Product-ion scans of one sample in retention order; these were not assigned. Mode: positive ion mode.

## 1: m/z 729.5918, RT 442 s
294.3134 5
295.3169 4
307.2968 6
308.3030 4
337.1970 3
337.2723 96
338.2777 100
339.2901 4
340.2892 6
392.2917 47
393.2928 45
460.2812 6
461.2856 9
587.5418 4
588.5391 54
711.5391 4
711.5672 3
727.2212 4

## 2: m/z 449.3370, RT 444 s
59.0626 100
350.3344 5
449.3357 55

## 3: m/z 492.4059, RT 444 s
60.0814 5
88.1137 4
100.1123 3
102.1282 100
251.0383 2
251.0525 10
251.1128 4
307.1132 24
325.2133 9
363.1718 54
419.2250 11
419.2397 30
433.1515 5
475.2951 58
492.4069 26

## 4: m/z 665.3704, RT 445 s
159.0806 10
177.0943 4
215.1419 10
271.2061 3
279.1167 5
297.1243 9
305.0321 3
315.1372 7
361.0983 20
417.1603 11
485.2761 3
493.1918 4
511.1988 16
549.2516 3
567.2643 100
609.3010 4
623.3223 73
665.3716 99

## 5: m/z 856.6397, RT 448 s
184.0733 17
524.3857 2
796.6345 13
798.6273 67
848.6580 3
853.8564 2
856.6478 100

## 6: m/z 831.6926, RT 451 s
184.0728 21
773.6497 17
813.6666 1
831.6907 100

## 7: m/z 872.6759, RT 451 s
184.0727 13
814.6285 100

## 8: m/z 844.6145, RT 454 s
184.0725 7
661.5512 3
664.6221 4
682.6321 12
784.5811 2
785.5433 13
786.5995 56
788.5911 1
826.6728 2
844.6199 100

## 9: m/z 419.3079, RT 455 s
57.0752 3
149.0248 16
162.9455 6
222.0126 4
262.2552 8
402.3429 6
410.3065 17
419.3081 100

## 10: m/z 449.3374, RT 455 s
59.0628 88
162.9485 16
262.2545 5
410.3049 10
419.3111 100
419.8119 22
449.3360 85

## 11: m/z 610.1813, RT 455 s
221.0845 10
266.9985 7
281.0510 10
285.0096 2
299.0623 2
311.2569 3
313.2744 6
326.9661 2
337.2744 5
339.2904 3
355.0703 53
371.0992 2
400.9840 7
415.0372 4
489.0533 2
575.5024 13
577.1247 2
610.1818 100

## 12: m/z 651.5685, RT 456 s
59.0629 25
347.1693 2
403.2238 6
558.8914 3
651.5626 100

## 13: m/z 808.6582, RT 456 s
184.0729 35
262.2491 9
264.2665 12
598.5785 6
603.5347 5
610.6002 14
625.5174 26
625.5793 3
628.5975 40
646.6200 4
749.5112 44
749.5725 6
750.6355 5
790.6558 100
799.6770 7
806.0364 6
806.6808 6
808.6569 69

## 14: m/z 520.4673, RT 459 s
57.0699 5
107.0485 23
149.0600 67
163.1072 2
167.0699 22
205.1214 7
219.1728 3
391.3170 95
391.3379 23
447.3827 100
447.4187 7
490.2913 4
503.3178 11
503.4366 19
503.4561 9
503.4857 11
520.4647 65

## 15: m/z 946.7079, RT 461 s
184.0738 21
264.2606 5
264.2725 7
282.2745 4
586.5726 8
586.6008 3
604.6005 73
604.6476 4
622.6091 6
622.6238 5
795.6736 7
813.6573 6
813.6914 15
885.6251 6
886.6393 94
928.6741 24
928.7064 57
946.7122 100

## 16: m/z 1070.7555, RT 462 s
551.3324 4
607.3865 10
663.4496 100
680.4759 22
813.6855 2
1010.6394 4
1070.7455 11

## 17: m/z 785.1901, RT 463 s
86.1006 8
184.0737 100
185.0766 14

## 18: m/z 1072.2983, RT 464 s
221.0769 1
281.0478 5
341.0199 2
355.0676 13
371.1011 14
429.0871 13
445.1199 11
503.1041 6
519.1426 3
663.4575 4
664.4366 3
664.4673 6
665.4498 5
721.5164 1
814.6715 2
1037.1993 1
1037.2913 3
1072.3094 100

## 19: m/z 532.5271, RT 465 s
89.0602 10
115.0193 5
133.0847 6
143.0161 21
151.0950 45
161.0260 4
319.2843 4
329.2161 29
333.3062 8
347.2361 5
347.3111 4
462.2886 3
515.3522 4
515.4108 76
532.5245 100

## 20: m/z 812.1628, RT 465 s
184.0730 76
185.0801 4
626.5854 17
627.5793 5
652.5858 13
750.5772 8
751.5920 6
752.5799 6
752.6056 5
776.5857 15
777.6019 15
787.6667 43
788.6672 56
788.7174 5
809.6488 69
809.6991 5
810.6512 50
812.1646 100

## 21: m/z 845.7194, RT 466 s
184.0725 17
787.6655 100
845.7154 17

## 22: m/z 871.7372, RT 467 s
184.0728 16
811.6570 3
813.6814 100
871.7365 15

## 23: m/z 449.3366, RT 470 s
59.0631 100

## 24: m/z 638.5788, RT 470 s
337.2749 4
338.2759 7
339.2859 10
340.2876 5
341.2819 2
341.2985 3
565.2357 4
601.5182 4
602.5244 8
603.5252 100
621.3210 5
621.5283 13

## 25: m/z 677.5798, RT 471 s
59.0617 20
59.0711 3
579.5517 5
617.1657 34
677.5759 100

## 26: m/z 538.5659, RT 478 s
59.0631 31
99.1149 2
149.0475 1
223.0609 7
225.0383 3
254.2864 5
264.2603 5
281.0518 6
283.0523 6
327.9741 2
417.0542 9
464.5048 7
477.2990 5
503.4783 5
521.4985 38
521.5287 65
521.5623 3
538.5683 100

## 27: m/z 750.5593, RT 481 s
88.1137 12
163.0758 5
453.3501 2
453.3627 5
477.3511 12
477.3764 8
575.5068 17
750.5540 100

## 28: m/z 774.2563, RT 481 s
184.0728 59
221.0862 31
281.0505 7
341.0180 11
341.0359 9
355.0699 11
371.1035 12
400.9772 20
429.0790 6
429.0927 3
474.9941 22
489.0560 14
563.0689 39
651.1466 84
667.1335 8
667.1721 100
757.2365 10
774.2581 17

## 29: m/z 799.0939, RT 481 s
113.1358 13
149.0256 43
150.0237 5
167.0349 11
184.0759 73
261.1446 3
278.2841 24
391.2842 100
392.2918 25
408.3120 8
549.4892 15
600.5905 20
600.6135 15
618.6182 75
737.0285 17
780.6519 12
780.6867 35
799.0944 53

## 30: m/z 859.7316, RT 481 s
184.0726 16
801.6787 100
859.7262 25

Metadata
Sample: method: reversed phase LC-QTOF; run type: pooled QC
Title: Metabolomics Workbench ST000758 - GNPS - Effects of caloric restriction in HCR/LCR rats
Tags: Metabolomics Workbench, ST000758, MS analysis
